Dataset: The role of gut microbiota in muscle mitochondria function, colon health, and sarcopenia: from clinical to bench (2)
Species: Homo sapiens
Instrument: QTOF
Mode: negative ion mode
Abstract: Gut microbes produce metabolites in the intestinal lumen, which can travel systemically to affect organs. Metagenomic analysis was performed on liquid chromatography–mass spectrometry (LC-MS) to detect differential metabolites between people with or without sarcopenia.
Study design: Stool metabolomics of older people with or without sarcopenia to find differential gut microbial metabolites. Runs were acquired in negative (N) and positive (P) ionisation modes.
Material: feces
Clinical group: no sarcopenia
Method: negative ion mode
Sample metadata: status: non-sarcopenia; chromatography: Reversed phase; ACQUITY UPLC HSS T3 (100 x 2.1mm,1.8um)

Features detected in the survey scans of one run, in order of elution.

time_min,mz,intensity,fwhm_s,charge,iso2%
0.23,103.977,3.4e2,6,-,-
0.32,605.884,2.9e2,10,-,-
0.35,103.977,3.2e2,8,-,-
0.50,628.871,3.6e2,17,-,-
0.57,605.886,2.7e2,6,-,-
0.62,656.883,3.1e2,3,-,-
0.62,103.977,2.8e2,7,-,-
0.63,299.906,3.8e2,3,-,-
0.63,628.871,3.1e2,7,-,-
0.68,207.968,9.3e2,2,-,-
0.68,523.016,7.0e2,1,-,-
0.68,441.014,6.6e2,3,-,-
0.68,173.962,5.9e2,3,-,-
0.68,161.010,3.9e2,3,-,-
0.68,247.982,3.9e2,2,-,-
0.69,287.110,1.7e3,4,1,-
0.69,538.990,1.4e3,3,-,-
0.69,318.052,1.0e3,2,-,-
0.69,162.940,9.9e2,3,-,-
0.69,301.977,6.3e2,3,-,-
0.69,230.076,5.0e2,3,-,-
0.69,352.973,4.2e2,3,-,-
0.70,61.989,1.7e3,3,-,-
0.70,143.991,1.2e3,3,-,-
0.70,497.931,7.5e2,2,-,-
0.70,246.049,7.4e2,4,-,-
0.70,636.967,6.0e2,2,-,-
0.70,576.958,5.0e2,2,-,-
0.70,581.039,4.6e2,2,-,-
0.70,204.027,4.1e2,3,-,-
0.70,463.008,4.1e2,2,-,-
0.70,210.963,3.5e2,2,-,-
0.71,381.005,1.7e3,3,-,-
0.71,450.921,1.4e3,2,-,-
0.71,336.970,1.1e3,3,-,-
0.71,434.947,9.5e2,2,-,-
0.71,254.968,9.1e2,2,-,-
0.71,238.994,8.1e2,2,-,-
0.71,592.932,7.5e2,2,-,-
0.71,116.973,5.2e2,5,-,-
0.71,399.953,4.9e2,3,-,-
0.71,981.016,4.1e2,24,-,-
0.71,383.003,3.7e2,2,-,-
0.72,227.102,1.2e3,4,-,-
0.72,385.085,1.0e3,3,-,-
0.72,450.949,6.2e2,3,-,-
0.72,483.063,6.1e2,2,-,-
0.72,98.957,8.7e2,4,-,-
0.72,330.871,8.4e2,2,-,-
0.72,308.914,6.5e2,2,-,-
0.72,289.141,6.4e2,3,-,-
0.72,260.124,5.2e2,2,-,-
0.72,232.893,4.4e2,2,-,-
0.72,374.905,4.1e2,2,-,-
0.72,158.038,3.7e2,3,-,-
0.72,188.987,3.6e2,2,-,-
0.72,273.040,3.2e2,2,-,-
0.73,169.986,8.0e2,2,-,-
0.74,193.035,1.4e3,2,-,-
0.74,245.043,1.1e3,2,-,-
0.74,243.017,9.8e2,3,-,-
0.74,322.114,9.7e2,7,-,-
0.74,214.020,8.9e2,2,-,-
0.74,178.072,5.2e2,2,-,-
0.74,151.061,3.9e2,2,-,-
0.74,134.944,3.9e2,4,-,-
0.74,468.997,3.7e2,2,-,-
0.75,387.060,1.4e3,3,-,-
0.75,132.947,9.4e2,5,-,-
0.75,331.054,9.4e2,2,-,-
0.75,300.126,9.2e2,2,-,-
0.75,325.160,9.0e2,2,-,-
0.75,353.024,8.0e2,2,-,-
0.75,242.035,7.8e2,2,-,-
0.75,257.934,7.7e2,2,-,-
0.75,262.963,7.4e2,2,-,-
0.75,181.072,7.3e2,3,-,-
0.75,175.072,6.0e2,2,-,-
0.75,292.916,4.0e2,2,-,-
0.76,343.036,1.7e3,2,-,-
0.76,244.016,1.3e3,3,-,-
0.76,317.054,1.3e3,2,-,-
0.76,124.007,4.9e2,2,-,-
0.76,406.967,4.3e2,2,-,-
0.76,206.997,3.4e2,3,-,-
0.77,326.013,1.5e3,2,-,-
0.77,359.015,9.8e2,3,-,-
0.77,168.028,9.3e2,4,-,-
0.77,262.074,7.7e2,2,-,-
0.77,328.027,7.6e2,3,-,-
0.77,423.989,7.3e2,3,-,-
0.77,190.943,7.1e2,2,-,-
0.77,341.990,6.2e2,2,-,-
0.77,360.051,5.8e2,2,-,-
0.77,426.000,5.7e2,3,-,-
0.77,441.012,4.3e2,3,-,-
0.77,219.099,4.1e2,2,-,-
0.77,398.977,1.6e3,2,-,-
0.77,218.040,1.3e3,3,-,-
0.77,314.980,1.2e3,2,-,-
0.77,379.955,9.8e2,4,-,-
0.77,412.956,9.6e2,2,-,-
0.77,186.018,8.2e2,5,-,-
0.77,521.966,7.9e2,4,-,-
0.77,173.013,7.0e2,4,-,-
0.77,266.004,6.2e2,2,-,-
0.77,236.991,5.7e2,2,-,-
0.77,186.001,5.1e2,4,-,-
0.77,283.977,3.9e2,3,-,-
0.78,434.947,1.5e3,2,-,-
0.78,243.075,1.4e3,3,-,-
0.78,592.932,1.2e3,2,-,-
0.78,510.933,8.9e2,2,-,-
0.78,238.993,8.3e2,2,-,-
0.78,477.932,7.2e2,2,-,-
0.78,272.066,6.1e2,2,-,-
0.78,594.931,5.2e2,2,-,-
0.78,187.009,4.1e2,2,-,-
0.78,480.979,4.0e2,2,-,-
0.78,479.984,3.8e2,2,-,-
0.79,336.970,1.3e3,2,-,-
0.80,258.082,8.6e2,2,-,-
0.80,212.033,8.0e2,2,-,-
0.80,223.138,7.0e2,3,-,-
0.81,171.077,1.3e3,3,-,-
0.81,252.099,8.1e2,2,-,-
0.81,147.068,7.8e2,2,-,-
0.81,167.083,7.4e2,2,-,-
0.81,83.014,7.0e2,6,-,-
0.81,280.103,6.5e2,3,-,-
0.81,112.052,6.4e2,3,-,-
0.81,303.120,6.1e2,5,-,-
0.81,149.102,6.1e2,2,-,-
0.82,118.051,1.7e3,6,-,-
0.82,139.051,1.1e3,4,-,-
0.82,145.063,1.0e3,8,-,-
0.82,149.046,8.5e2,2,-,-
0.82,244.166,7.4e2,3,-,-
0.82,154.062,7.3e2,9,-,-
0.82,131.035,6.8e2,4,-,-
0.82,341.107,6.5e2,7,-,-
0.82,335.145,6.5e2,2,-,-
0.82,209.066,4.5e2,5,-,-
0.82,317.145,3.2e2,4,-,-
0.82,193.072,1.7e3,3,-,-
0.82,158.046,1.6e3,4,-,-
0.82,161.045,1.4e3,4,-,-
0.82,200.061,1.3e3,3,-,-
0.82,235.039,1.1e3,3,-,-
0.82,318.129,1.1e3,3,-,-
0.82,182.056,9.3e2,2,-,-
0.82,196.072,8.9e2,3,-,-
0.82,138.067,8.5e2,2,-,-
0.82,288.117,7.3e2,2,-,-
0.82,158.082,6.5e2,2,-,-
0.82,185.093,6.5e2,4,-,-
0.82,84.046,6.2e2,3,-,-
0.82,299.135,6.1e2,3,-,-
0.82,108.046,6.1e2,3,-,-
0.82,189.088,5.5e2,8,-,-
0.82,132.067,5.4e2,5,-,-
0.82,296.134,4.7e2,2,-,-
0.82,126.057,4.4e2,3,-,-
0.82,200.095,3.4e2,2,-,-
0.83,308.098,1.7e3,3,-,-
0.83,87.009,1.5e3,3,-,-
0.83,230.067,1.3e3,3,-,-
0.83,85.030,1.1e3,4,-,-
0.83,216.088,1.1e3,3,-,-
0.83,176.056,1.1e3,3,-,-
0.83,105.019,1.1e3,3,-,-
0.83,170.093,9.8e2,3,-,-
0.83,187.072,9.8e2,3,-,-
0.83,251.077,9.8e2,4,-,-
0.83,258.109,8.9e2,3,-,-
0.83,117.020,7.5e2,3,-,-
0.83,230.114,7.1e2,4,-,-
0.83,110.959,7.0e2,3,-,-
0.83,203.104,6.6e2,3,-,-
0.83,403.146,6.3e2,2,-,-
0.83,262.092,6.2e2,2,-,-
0.83,295.060,5.6e2,3,-,-
0.83,179.998,5.5e2,2,-,-
0.83,365.066,5.2e2,2,-,-
0.83,143.036,5.0e2,2,-,-
0.83,229.119,4.9e2,2,-,-
0.83,284.122,4.5e2,3,-,-
0.83,194.049,4.1e2,2,-,-
0.83,73.030,3.9e2,2,-,-
0.84,93.047,1.7e3,2,-,-
0.84,137.036,1.6e3,2,-,-
0.84,323.098,1.4e3,4,-,-
0.84,305.135,1.4e3,3,-,-
0.84,94.030,1.2e3,3,-,-
0.84,256.093,1.2e3,3,-,-
0.84,305.087,1.1e3,3,-,-
0.84,221.067,1.1e3,3,-,-
0.84,177.040,1.1e3,3,-,-
0.84,211.027,9.2e2,5,-,-
0.84,232.084,8.8e2,4,-,-
